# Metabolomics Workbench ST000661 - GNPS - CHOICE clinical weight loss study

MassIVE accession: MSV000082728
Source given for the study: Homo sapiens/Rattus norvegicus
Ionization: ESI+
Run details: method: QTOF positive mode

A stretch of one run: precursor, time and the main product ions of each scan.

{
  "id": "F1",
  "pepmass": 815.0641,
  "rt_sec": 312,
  "mz": [232.985,324.912,427.013,445.024,516.929,603.032,621.042,797.061,815.065],
  "intensity": [0.034,0.067,0.531,0.051,0.033,0.990,1.000,0.847,0.496]
}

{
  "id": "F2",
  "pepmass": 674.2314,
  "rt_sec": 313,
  "mz": [557.170,614.182,616.179,674.231],
  "intensity": [0.043,0.236,1.000,0.195]
}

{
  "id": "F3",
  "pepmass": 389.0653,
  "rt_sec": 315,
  "mz": [116.969,134.978,195.036,371.055,389.065],
  "intensity": [0.316,0.055,1.000,0.186,0.041]
}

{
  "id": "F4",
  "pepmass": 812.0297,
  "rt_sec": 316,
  "mz": [339.898,441.985,515.928,575.953,616.182,617.178,618.008,618.185,812.030],
  "intensity": [0.051,0.138,0.070,0.061,0.052,0.380,1.000,0.879,0.239]
}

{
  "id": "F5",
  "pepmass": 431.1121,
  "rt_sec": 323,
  "mz": [116.968,134.979,167.069,195.035,237.083,431.116],
  "intensity": [0.187,0.033,0.058,0.678,1.000,0.078]
}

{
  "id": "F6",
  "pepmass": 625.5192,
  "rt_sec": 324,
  "mz": [116.968,195.036,339.290,431.353,625.519],
  "intensity": [0.061,0.759,0.076,0.045,1.000]
}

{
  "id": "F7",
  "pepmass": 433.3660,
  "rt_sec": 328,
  "mz": [69.069,81.070,116.969,118.983,121.100,127.074,149.133,163.146,166.063,177.129,195.036,196.037,237.084,237.095,239.000,239.089,289.296,307.297,307.310,433.368],
  "intensity": [0.053,0.015,0.082,0.037,0.037,0.222,0.016,0.065,0.044,0.034,0.380,0.036,0.065,0.039,0.144,0.105,0.029,0.074,0.030,1.000]
}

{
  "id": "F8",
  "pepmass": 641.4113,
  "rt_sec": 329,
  "mz": [116.968,195.036,196.035,253.085,371.057,389.070,581.258,641.402],
  "intensity": [0.109,1.000,0.048,0.051,0.050,0.034,0.031,0.167]
}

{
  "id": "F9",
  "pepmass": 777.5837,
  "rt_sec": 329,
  "mz": [146.985,184.074,185.076,267.001,267.996,281.049,282.048,341.016,355.071,356.072,371.101,372.103,416.036,429.086,430.091,445.115,446.131,503.110,504.112,593.446,593.465,594.458,717.458,718.456,742.210,759.583,775.100,777.592],
  "intensity": [0.012,0.296,0.015,0.016,0.011,0.013,0.014,0.021,0.053,0.019,0.036,0.038,0.012,0.036,0.012,0.028,0.018,0.025,0.025,0.020,0.014,0.100,0.013,0.106,0.014,0.013,0.020,1.000]
}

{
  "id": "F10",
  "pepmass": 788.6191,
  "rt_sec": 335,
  "mz": [184.073,603.539,730.541,788.609],
  "intensity": [0.268,0.411,0.898,1.000]
}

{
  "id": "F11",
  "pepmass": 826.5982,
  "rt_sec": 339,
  "mz": [184.074,370.178,588.347,632.177,643.472,767.464,806.510,808.587,826.596],
  "intensity": [0.176,0.012,0.021,0.018,0.048,0.047,0.170,0.351,1.000]
}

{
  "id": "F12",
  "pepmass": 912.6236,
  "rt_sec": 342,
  "mz": [184.073,717.600,718.536,718.585,718.609,823.488,827.534,852.591,854.573,859.447,912.616],
  "intensity": [0.127,0.043,0.091,0.145,0.069,0.038,0.032,0.092,1.000,0.054,0.302]
}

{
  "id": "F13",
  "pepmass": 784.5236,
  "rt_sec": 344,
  "mz": [184.074,219.175,599.504,599.534,667.481,726.566,766.541,782.124,784.525],
  "intensity": [1.000,0.952,0.248,0.039,0.039,0.146,0.044,0.050,0.447]
}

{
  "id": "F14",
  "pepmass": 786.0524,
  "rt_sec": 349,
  "mz": [184.075,462.800,502.501,526.332,633.932,647.502,682.448,688.283,725.566,725.579,726.484,734.046,734.072,756.528,786.049],
  "intensity": [0.023,0.045,0.038,0.067,0.086,0.012,0.100,0.012,0.031,0.031,0.012,0.029,0.006,0.013,1.000]
}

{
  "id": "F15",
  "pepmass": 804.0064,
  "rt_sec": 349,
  "mz": [125.002,184.074,744.481],
  "intensity": [0.053,1.000,0.049]
}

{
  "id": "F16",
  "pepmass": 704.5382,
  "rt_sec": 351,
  "mz": [125.001,184.074,185.077,686.569,702.347],
  "intensity": [0.035,1.000,0.258,0.052,0.037]
}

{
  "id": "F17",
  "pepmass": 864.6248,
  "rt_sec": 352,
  "mz": [184.073,604.538,806.572,864.624],
  "intensity": [0.172,0.032,1.000,0.171]
}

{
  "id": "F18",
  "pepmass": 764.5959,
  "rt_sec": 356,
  "mz": [184.072,337.275,579.541,623.505,705.500,706.540],
  "intensity": [0.288,0.080,0.076,1.000,0.031,0.507]
}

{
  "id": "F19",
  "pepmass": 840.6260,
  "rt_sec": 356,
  "mz": [184.074,655.566,780.498,782.573,822.602,840.623],
  "intensity": [0.257,0.171,0.034,1.000,0.042,0.225]
}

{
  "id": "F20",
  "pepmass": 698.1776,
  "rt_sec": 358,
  "mz": [498.159,521.144,594.174,636.133,638.159,656.175,698.183],
  "intensity": [0.042,0.182,0.268,0.032,1.000,0.257,0.423]
}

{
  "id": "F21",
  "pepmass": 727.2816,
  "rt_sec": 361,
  "mz": [184.073,668.489],
  "intensity": [0.240,1.000]
}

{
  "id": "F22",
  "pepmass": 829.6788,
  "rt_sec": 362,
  "mz": [146.982,184.074,624.510,645.487,646.492,769.483,770.485,826.931,829.675],
  "intensity": [0.041,0.049,0.086,0.127,0.774,0.100,1.000,0.058,0.060]
}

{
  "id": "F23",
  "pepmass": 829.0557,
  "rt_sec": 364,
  "mz": [146.981,513.236,623.508,645.488,646.491,769.484,770.489,806.581,829.062],
  "intensity": [0.064,0.042,0.148,0.944,0.152,1.000,0.149,0.031,0.142]
}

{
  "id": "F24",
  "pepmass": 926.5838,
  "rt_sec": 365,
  "mz": [184.072,732.557,828.571,926.589],
  "intensity": [0.140,1.000,0.065,0.311]
}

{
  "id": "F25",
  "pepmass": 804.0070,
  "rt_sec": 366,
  "mz": [86.099,184.075,198.087,732.611,744.469,768.526,782.577,783.550,783.592,784.585,804.018],
  "intensity": [0.576,0.566,0.219,1.000,0.175,0.119,0.120,0.180,0.240,0.180,0.106]
}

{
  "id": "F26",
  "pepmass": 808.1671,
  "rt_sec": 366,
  "mz": [125.000,184.073,185.076,614.181,805.010],
  "intensity": [0.050,1.000,0.163,0.054,0.036]
}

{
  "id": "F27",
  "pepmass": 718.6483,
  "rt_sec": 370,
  "mz": [125.000,184.074,185.077,700.585],
  "intensity": [0.038,1.000,0.207,0.037]
}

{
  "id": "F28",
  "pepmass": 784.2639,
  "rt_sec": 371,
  "mz": [125.000,184.074,185.077,782.574],
  "intensity": [0.067,1.000,0.183,0.060]
}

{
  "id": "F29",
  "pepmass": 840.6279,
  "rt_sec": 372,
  "mz": [184.074,782.573,840.624],
  "intensity": [0.165,1.000,0.186]
}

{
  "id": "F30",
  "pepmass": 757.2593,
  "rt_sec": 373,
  "mz": [125.001,184.072,502.329,628.942,696.465],
  "intensity": [0.062,1.000,0.124,0.243,0.220]
}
